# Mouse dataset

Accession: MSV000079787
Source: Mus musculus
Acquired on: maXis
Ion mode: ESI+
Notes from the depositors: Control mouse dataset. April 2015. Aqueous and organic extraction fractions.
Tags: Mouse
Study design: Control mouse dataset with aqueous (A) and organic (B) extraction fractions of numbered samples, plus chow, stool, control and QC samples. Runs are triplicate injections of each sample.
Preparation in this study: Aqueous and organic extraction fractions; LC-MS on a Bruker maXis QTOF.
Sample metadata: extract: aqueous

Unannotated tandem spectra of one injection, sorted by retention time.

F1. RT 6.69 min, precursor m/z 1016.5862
[129.1019, 23]
[159.0916, 26]
[199.1779, 10]
[208.0620, 11]
[337.2500, 17]
[339.2663, 12]
[407.1641, 11]
[462.2644, 79]
[463.2668, 17]
[464.2802, 100]
[465.2879, 39]
[466.2813, 18]
[480.2753, 51]
[482.2854, 19]
[498.2851, 33]
[499.2892, 15]
[500.2991, 15]
[501.3075, 18]
[504.2678, 13]
[522.2777, 11]
[544.2662, 14]
[624.7139, 11]

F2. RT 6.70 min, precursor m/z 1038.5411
[110.0723, 19]
[120.0805, 33]
[129.1006, 22]
[159.0895, 42]
[161.1293, 19]
[337.2580, 24]
[339.2593, 20]
[353.1832, 20]
[462.2693, 35]
[464.2762, 100]
[480.2722, 20]
[482.2904, 26]
[486.2569, 20]
[520.2732, 23]
[522.2852, 25]
[538.2725, 75]
[965.5101, 35]
[966.5106, 25]
[984.6974, 21]
[999.4701, 20]
[1003.5545, 21]
[1019.5417, 23]

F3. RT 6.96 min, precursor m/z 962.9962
[110.0726, 41]
[120.0791, 58]
[129.1013, 44]
[136.0740, 100]
[173.1258, 40]
[201.1184, 61]
[205.1940, 48]
[217.1915, 65]
[219.0738, 39]
[247.2044, 41]
[423.3607, 48]
[424.3624, 43]
[441.3709, 59]
[442.3672, 48]
[462.2796, 41]
[464.2779, 60]
[481.0814, 60]
[491.2350, 40]
[492.2386, 52]
[507.1354, 86]
[914.4761, 39]
[957.3154, 40]

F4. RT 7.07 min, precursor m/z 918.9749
[110.0681, 29]
[120.0788, 28]
[129.1010, 54]
[136.0722, 27]
[141.0194, 41]
[173.1269, 49]
[228.1309, 40]
[235.1064, 38]
[271.1747, 31]
[274.1170, 32]
[301.1418, 34]
[343.1235, 44]
[414.1582, 100]
[423.3613, 45]
[424.3650, 28]
[425.3641, 29]
[441.3683, 34]
[442.3679, 30]
[443.3779, 31]
[724.8671, 28]
[782.3826, 37]
[874.4354, 38]

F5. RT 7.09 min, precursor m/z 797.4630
[129.1037, 38]
[135.1172, 15]
[136.0741, 14]
[141.0200, 41]
[159.0291, 17]
[163.0596, 24]
[175.1501, 16]
[177.0419, 27]
[189.1619, 15]
[201.1633, 14]
[203.1786, 20]
[205.1563, 19]
[215.1813, 15]
[217.1932, 17]
[219.1750, 15]
[221.1847, 21]
[233.1874, 20]
[405.3474, 16]
[423.3585, 99]
[424.3615, 20]
[441.3701, 100]
[442.3694, 37]

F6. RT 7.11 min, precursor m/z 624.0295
[393.9680, 3]
[475.9924, 3]
[477.9881, 5]
[540.0052, 12]
[558.0154, 4]
[622.0285, 100]
[624.0321, 2]

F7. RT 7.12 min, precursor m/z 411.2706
[140.9867, 8]
[159.1189, 10]
[161.1340, 11]
[166.1206, 9]
[169.1043, 9]
[172.0232, 9]
[186.8996, 8]
[189.1620, 10]
[197.1218, 9]
[199.1443, 8]
[201.1634, 8]
[219.1301, 8]
[245.0549, 8]
[255.2187, 8]
[295.1670, 9]
[298.0874, 10]
[319.1991, 10]
[342.1513, 8]
[364.2955, 11]
[367.3750, 8]
[396.2958, 9]
[411.2684, 100]

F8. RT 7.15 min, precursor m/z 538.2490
[148.0070, 20]
[178.0826, 10]
[184.0754, 19]
[223.1124, 14]
[244.0378, 10]
[295.1499, 10]
[408.6970, 11]
[412.0110, 9]
[418.0032, 10]
[422.2702, 10]
[423.2809, 13]
[465.2541, 12]
[474.7301, 10]
[484.2653, 13]
[500.2314, 10]
[502.2292, 28]
[503.2296, 15]
[518.3241, 12]
[520.2476, 39]
[521.2325, 10]
[536.2321, 10]
[538.2484, 100]

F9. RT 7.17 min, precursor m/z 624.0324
[393.9702, 3]
[455.9862, 3]
[475.9942, 3]
[477.9881, 5]
[540.0051, 12]
[558.0148, 4]
[622.0290, 100]
[624.0339, 3]

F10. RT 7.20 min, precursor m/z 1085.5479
[127.0396, 23]
[129.1016, 22]
[136.0762, 10]
[145.0485, 20]
[163.0588, 13]
[163.1482, 17]
[175.1505, 10]
[187.1480, 11]
[189.1620, 10]
[201.1222, 12]
[203.1786, 13]
[205.1594, 10]
[218.1514, 9]
[244.0899, 12]
[316.1502, 12]
[365.3161, 13]
[423.3593, 100]
[424.3596, 20]
[504.2679, 11]
[567.4061, 18]
[568.4042, 15]
[599.3922, 18]

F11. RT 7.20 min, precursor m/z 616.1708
[109.1027, 6]
[147.1229, 6]
[148.0025, 7]
[199.1921, 5]
[205.1554, 6]
[234.1477, 5]
[235.0561, 5]
[299.1376, 11]
[313.1467, 8]
[315.1634, 6]
[443.2820, 5]
[455.0353, 6]
[484.2448, 15]
[485.2465, 9]
[503.2600, 6]
[520.2652, 5]
[522.2564, 7]
[540.0079, 7]
[557.1575, 32]
[558.1656, 6]
[614.1800, 10]
[616.1732, 100]

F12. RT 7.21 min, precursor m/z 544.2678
[118.0840, 13]
[120.0886, 14]
[145.0544, 13]
[147.1124, 26]
[159.0292, 15]
[163.1432, 13]
[189.1538, 18]
[191.1737, 13]
[203.1705, 19]
[229.1998, 13]
[230.0636, 13]
[319.2418, 19]
[324.2360, 14]
[372.9616, 13]
[390.1591, 17]
[400.4907, 13]
[423.0763, 15]
[423.3584, 18]
[438.0206, 14]
[508.2517, 23]
[526.2611, 19]
[544.2671, 100]
